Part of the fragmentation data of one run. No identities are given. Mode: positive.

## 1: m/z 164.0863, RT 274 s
77.0426, 18
95.0535, 34
96.0562, 2
105.0402, 100
106.0433, 6

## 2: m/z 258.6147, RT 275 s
77.0431, 3
95.0546, 5
105.0386, 100
106.0425, 8
123.0487, 2
160.9998, 7
163.0828, 35
164.0870, 3
179.0096, 15
180.0136, 3
193.0289, 2
197.0215, 22
198.0262, 3
211.0375, 3
215.0322, 42
216.0347, 4
233.0442, 3

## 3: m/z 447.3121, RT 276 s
105.0409, 3
107.0896, 2
109.1068, 2
123.0859, 4
125.1013, 3
133.1042, 2
137.1028, 2
149.0630, 1
151.0792, 2
163.0824, 11
167.1125, 1
171.1135, 2
189.1185, 2
197.0224, 2
207.1069, 2
215.0326, 6
227.1383, 7
243.1350, 1
245.1477, 4
247.0940, 3
258.1110, 2
261.1196, 6
295.0999, 2
313.1037, 2
335.2002, 3
413.2373, 2
445.2344, 2
447.3116, 100

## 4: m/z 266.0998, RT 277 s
81.0376, 6
95.0533, 6
105.0387, 49
106.0460, 6
130.9860, 8
132.9794, 6
134.9925, 6
144.9988, 4
148.9957, 9
150.9910, 100
151.9938, 10
163.0847, 8
167.0060, 6
169.0020, 42
187.0140, 12
194.9822, 6
197.0228, 5
200.9947, 7
205.0245, 5
207.0405, 9
209.0353, 28
210.9991, 5
212.9933, 35
215.0333, 4
230.0005, 5
231.0032, 12
251.0103, 5
253.0259, 30

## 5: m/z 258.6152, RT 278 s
95.0540, 4
105.0388, 75
106.0421, 7
131.0095, 4
133.0222, 3
149.0199, 2
160.9995, 14
163.0833, 27
164.0869, 4
179.0102, 36
180.0137, 2
189.0530, 3
191.0677, 5
197.0215, 62
198.0240, 5
207.0642, 2
209.0796, 2
215.0327, 100
216.0365, 9
219.0258, 3
233.0442, 7

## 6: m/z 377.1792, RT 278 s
105.0387, 24
145.0770, 9
154.0823, 4
157.0600, 3
160.9990, 7
163.0839, 2
173.0576, 4
179.0100, 21
191.0687, 10
197.0214, 40
197.0929, 21
198.0239, 4
206.0980, 12
207.0638, 3
209.0783, 10
215.0329, 68
216.0369, 5
233.0434, 4
255.0653, 4
258.1136, 100
259.1158, 4
277.0877, 10
289.1475, 3
295.0992, 50
296.1021, 6
313.1105, 29
314.1131, 4
319.0640, 3

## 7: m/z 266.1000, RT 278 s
77.0438, 4
81.0368, 5
105.0391, 40
106.0395, 4
126.9891, 5
130.9837, 6
132.9804, 5
134.9961, 5
136.9753, 5
148.9966, 12
150.9911, 100
151.9940, 6
163.0816, 4
167.0063, 7
169.0016, 55
170.0047, 5
187.0148, 7
191.0257, 8
194.9835, 8
197.0205, 5
200.9961, 8
205.0264, 5
207.0415, 9
209.0357, 29
212.9945, 31
231.0061, 10
235.0175, 7
253.0275, 25

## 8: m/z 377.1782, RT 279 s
105.0383, 38
145.0784, 9
149.0665, 6
154.0826, 4
160.9984, 10
163.0829, 5
173.0554, 5
179.0098, 34
191.0673, 17
197.0211, 63
197.0923, 21
198.0264, 5
206.0976, 13
207.0623, 6
209.0777, 15
215.0325, 95
216.0359, 7
233.0419, 7
237.0554, 3
255.0640, 7
258.1129, 100
259.1156, 6
277.0854, 10
295.0974, 57
296.1008, 9
313.1077, 35
314.1155, 4
375.1956, 5

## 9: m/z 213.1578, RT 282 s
67.0577, 6
69.0711, 2
77.0429, 10
79.0565, 6
81.0742, 13
91.0584, 7
93.0741, 11
95.0541, 12
95.0896, 7
105.0387, 100
105.0732, 8
106.0421, 10
107.0893, 9
117.0765, 3
131.0896, 4
133.1083, 9
135.1231, 3
149.0659, 40
150.0684, 3
159.1263, 2

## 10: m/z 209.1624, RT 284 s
77.0423, 9
79.0578, 2
91.0588, 4
95.0533, 10
95.0892, 3
99.0501, 4
105.0389, 100
105.0768, 6
106.0424, 4
123.0858, 4
131.0908, 2
133.1064, 5
135.1205, 2
149.0654, 58
149.1007, 3

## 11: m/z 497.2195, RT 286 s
105.0749, 2
117.0754, 5
133.1069, 4
157.1062, 2
175.1196, 7
215.0324, 2
235.1429, 2
257.1243, 2
259.1041, 8
261.1205, 100
262.1245, 9
317.1492, 6
377.1714, 12
378.1771, 3
437.1954, 22
438.1965, 4
495.2757, 3
497.2193, 21

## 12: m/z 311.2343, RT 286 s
71.0552, 3
79.0584, 4
81.0738, 4
93.0749, 5
95.0525, 5
95.0899, 4
99.0480, 7
105.0385, 38
107.0900, 7
109.0696, 3
109.1058, 4
119.0906, 4
121.1072, 3
123.0854, 3
125.0634, 5
131.0903, 3
133.1064, 3
135.1246, 3
143.0767, 8
147.1235, 3
149.0662, 100
149.1007, 5
150.0696, 5
151.1178, 3
159.1211, 3
165.0981, 5
197.0202, 5
309.2131, 11

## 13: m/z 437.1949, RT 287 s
131.0904, 2
133.1067, 5
157.1072, 2
175.1191, 17
176.1234, 3
193.1304, 2
235.1429, 29
236.1461, 6
317.1486, 8
377.1719, 22
378.1753, 4
435.1792, 100
435.2544, 11
435.2846, 10
437.1929, 13

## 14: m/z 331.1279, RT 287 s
81.0739, 3
95.0901, 6
97.0699, 4
105.0380, 28
105.0748, 2
121.1069, 3
123.0853, 5
141.0958, 6
149.0662, 100
150.0692, 10
331.1275, 24

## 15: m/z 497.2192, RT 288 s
95.0535, 4
117.0750, 9
131.0898, 3
133.1082, 5
149.0626, 2
157.1089, 3
175.1195, 16
176.1214, 3
257.1264, 7
259.1044, 100
260.1082, 15
261.1199, 98
262.1229, 11
285.0777, 2
317.1479, 10
318.1542, 3
377.1714, 19
378.1762, 5
437.1958, 32
438.2016, 5
495.2783, 2
497.2201, 31

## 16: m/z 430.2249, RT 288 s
83.0896, 8
97.1055, 23
105.0392, 2
107.0899, 11
117.0744, 3
125.1011, 71
126.1042, 3
131.0878, 2
133.1064, 4
135.0854, 6
143.1125, 4
149.0659, 16
149.1024, 2
150.0692, 2
153.0973, 8
171.1090, 38
175.1190, 11
189.1197, 73
190.1230, 3
213.1225, 3
227.1371, 100
228.1421, 7
235.1429, 21
239.1353, 3
245.1485, 98
246.1510, 6
397.2362, 11
415.2509, 13

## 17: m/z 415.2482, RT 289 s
69.0730, 4
79.0572, 6
81.0740, 7
83.0888, 20
97.1053, 58
98.1085, 4
105.0393, 4
107.0896, 20
109.1049, 5
111.0837, 5
125.1012, 100
126.1039, 11
135.0875, 10
143.1129, 6
149.0649, 7
153.0967, 10
171.1081, 33
172.1124, 5
175.1148, 4
189.1197, 39
190.1220, 5
215.0348, 3
227.1382, 29
245.0761, 5
259.1035, 4
261.1175, 8
397.2365, 4
415.2474, 26

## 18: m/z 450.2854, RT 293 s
83.0891, 3
97.1051, 17
107.0897, 6
109.1061, 3
125.1012, 42
126.1038, 3
135.0860, 5
143.1124, 4
153.0970, 7
171.1082, 23
189.1194, 39
190.1216, 4
227.0678, 2
227.1363, 100
228.1390, 14
245.0775, 5
245.1478, 58
246.1504, 7
263.0884, 4
301.1057, 5
397.2375, 19
398.2388, 5
415.2469, 29
416.2519, 7
447.2537, 3
447.2851, 2

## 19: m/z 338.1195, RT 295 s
91.0577, 38
105.0379, 66
106.0409, 27
107.0880, 48
121.1063, 48
123.0853, 28
129.0757, 25
139.0813, 32
149.0644, 31
149.1003, 43
151.1170, 36
153.0965, 48
163.0798, 48
179.0056, 27
184.1139, 26
215.0307, 77
267.1032, 41
285.1120, 75
338.1185, 100

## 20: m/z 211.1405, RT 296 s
77.0420, 6
81.0375, 2
83.0528, 3
91.0590, 4
95.0530, 11
105.0377, 100
105.0716, 4
106.0417, 6
107.0902, 3
149.0652, 57
150.0685, 3

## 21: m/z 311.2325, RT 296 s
81.0747, 9
83.0894, 6
93.0741, 8
95.0537, 14
95.0884, 9
97.0675, 7
105.0373, 43
105.0744, 10
107.0885, 13
109.0688, 6
119.0884, 9
121.1072, 8
123.0859, 11
125.1003, 12
131.0912, 9
133.1060, 10
135.0851, 8
135.1215, 8
137.0996, 6
139.1190, 7
145.1064, 6
149.0654, 100
149.1022, 14
151.1185, 7
163.1176, 9
165.0970, 7
165.1346, 9
293.2201, 18

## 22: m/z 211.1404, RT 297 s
77.0423, 10
81.0732, 4
95.0529, 15
105.0380, 100
106.0413, 5
149.0649, 42
150.0690, 4
193.0461, 2

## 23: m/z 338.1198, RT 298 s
105.0392, 37
107.0896, 18
109.0706, 29
125.0992, 20
127.1175, 18
133.1084, 18
135.0844, 20
149.0605, 23
149.0983, 18
151.0813, 21
153.0968, 38
161.1019, 18
163.0776, 19
175.1211, 18
191.0901, 18
197.0197, 29
202.1255, 19
215.0308, 44
217.0788, 29
229.0830, 17
247.0932, 58
253.0213, 24
285.1115, 19
318.2532, 27
335.2350, 18
336.2017, 53
336.2598, 20
338.1196, 100

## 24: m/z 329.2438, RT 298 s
79.0592, 4
81.0744, 6
83.0515, 5
83.0898, 5
91.0582, 4
95.0527, 5
95.0882, 7
97.1058, 4
105.0373, 24
105.0725, 5
107.0902, 9
109.1055, 13
119.0882, 5
121.1061, 6
123.0844, 9
125.1021, 7
131.0909, 5
133.1057, 6
137.0991, 4
139.1174, 11
149.0651, 100
150.0677, 5
151.1173, 6
155.1133, 6
157.1281, 17
193.1299, 8
211.1410, 8
293.2224, 15

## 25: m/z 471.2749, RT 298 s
97.1062, 22
105.0374, 14
107.0893, 19
111.0478, 24
121.1054, 12
125.1002, 39
135.1211, 13
145.1075, 10
149.1015, 19
153.0968, 11
153.1341, 27
163.1168, 27
171.1071, 12
181.1286, 68
189.1169, 13
191.1133, 24
209.1250, 10
227.1357, 52
233.0871, 53
245.0795, 12
245.1485, 16
261.1183, 100
262.1235, 18
263.0919, 21
283.1673, 9
285.1128, 10
469.2974, 10
471.2770, 34

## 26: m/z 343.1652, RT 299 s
81.0742, 3
91.0587, 4
93.0730, 4
95.0540, 5
95.0890, 3
105.0371, 100
106.0421, 7
107.0901, 4
119.0897, 4
123.0843, 3
125.1022, 4
133.1062, 4
135.0495, 3
139.1160, 4
147.0870, 3
149.0659, 9
151.1152, 3
163.0814, 95
163.1176, 4
164.0832, 11
175.1183, 5
179.0758, 11
193.1291, 9
211.1394, 10
247.0929, 4
285.1111, 10
289.1887, 3
293.2238, 6

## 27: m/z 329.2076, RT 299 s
81.0368, 9
83.0531, 8
91.0574, 10
95.0530, 11
95.0888, 13
97.1051, 15
105.0372, 30
105.0743, 9
107.0893, 12
109.1044, 10
119.0906, 9
121.1049, 9
123.0851, 12
125.0999, 16
133.1052, 13
139.1171, 15
145.1051, 8
147.1221, 13
149.0653, 100
149.1014, 15
157.1068, 11
157.1284, 13
165.1338, 9
175.1177, 11
193.1292, 33
211.1399, 37
275.2115, 10
293.2226, 30

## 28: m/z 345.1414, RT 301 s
79.0575, 4
81.0726, 4
95.0887, 6
97.0686, 3
99.0843, 4
105.0369, 100
106.0406, 10
109.1056, 6
123.0844, 4
131.0916, 4
135.0857, 4
139.1166, 4
149.0651, 5
149.1000, 5
149.1378, 4
151.1179, 4
153.0978, 4
155.1119, 9
157.1279, 4
163.0815, 93
164.0848, 12
171.1118, 5
179.0752, 4
193.1310, 8
229.0808, 5
247.0953, 7
293.2187, 8
345.1439, 7

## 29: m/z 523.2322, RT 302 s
117.0741, 14
125.1003, 6
131.0892, 6
143.0919, 14
149.0657, 6
153.0940, 6
159.1228, 6
163.0784, 6
183.1239, 7
189.1198, 8
201.1344, 20
202.1377, 6
261.1194, 5
267.1625, 7
283.1412, 11
313.1054, 7
315.2028, 5
343.1635, 17
387.2146, 7
403.1866, 35
404.1840, 5
463.2066, 69
464.2114, 14
520.3120, 24
521.2829, 16
521.3243, 28
521.3624, 44
523.2330, 100

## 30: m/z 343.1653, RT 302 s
83.0893, 2
91.0582, 3
95.0521, 6
95.0900, 3
97.0677, 4
105.0373, 100
106.0415, 9
107.0894, 3
109.1047, 5
119.0892, 3
121.1015, 3
123.0856, 5
125.1031, 3
131.0924, 3
133.1054, 3
149.0652, 16
149.1002, 5
150.0665, 2
155.1108, 3
159.1195, 3
163.0811, 91
163.1161, 4
164.0849, 12
193.1276, 2
215.0282, 3
247.0926, 3
283.0366, 3
291.2076, 4

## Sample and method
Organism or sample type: Homo sapiens
Acquired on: maXis
Preparation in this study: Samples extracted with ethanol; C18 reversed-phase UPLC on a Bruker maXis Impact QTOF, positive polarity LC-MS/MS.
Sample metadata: method: C18 RP-UPLC maXis Impact positive mode; material: oral cavity swab; clinical group: healthy late preterm infant
Accession: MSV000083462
